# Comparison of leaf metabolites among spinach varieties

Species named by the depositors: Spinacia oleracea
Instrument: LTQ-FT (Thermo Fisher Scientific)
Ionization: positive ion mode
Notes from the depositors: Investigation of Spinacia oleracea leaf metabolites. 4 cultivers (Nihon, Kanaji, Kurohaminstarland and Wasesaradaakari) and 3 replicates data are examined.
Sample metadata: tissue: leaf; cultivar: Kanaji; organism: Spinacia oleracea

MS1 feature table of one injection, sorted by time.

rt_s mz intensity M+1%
2283 1119.662 5.3e3 -
2285 359.076 1.7e4 -
2285 415.448 8.1e3 -
2286 377.041 4.3e4 -
2286 696.416 2.0e4 -
2286 249.206 1.8e4 -
2286 736.518 6.6e3 -
2288 599.409 4.8e4 36
2288 679.389 1.6e4 -
2288 376.042 1.5e4 -
2290 607.264 1.7e4 -
2292 610.211 8.5e3 -
2292 253.081 4.3e3 -
2294 378.031 1.9e4 -
2294 1120.727 1.3e4 -
2295 810.399 1.8e4 81
2295 810.934 9.4e3 -
2297 518.309 1.2e4 -
2299 726.358 1.1e4 -
2299 612.289 5.9e3 -
2300 249.206 1.4e4 -
2300 391.284 8.8e3 -
2302 541.281 1.9e4 -
2304 266.232 3.4e4 -
2304 379.038 2.8e4 -
2304 609.264 1.4e4 -
2304 809.394 7.5e3 -
2304 758.535 6.1e3 -
2306 377.041 3.8e4 -
2306 235.182 1.8e4 -
2306 394.343 7.8e3 -
2306 189.018 6.4e3 -
2308 615.403 2.2e4 44
2309 810.948 6.1e3 -
2311 621.270 1.3e4 -
2313 236.184 4.0e4 -
2313 736.461 1.4e4 -
2313 540.599 7.2e3 63
2315 470.357 2.2e4 -
2315 739.500 7.7e3 -
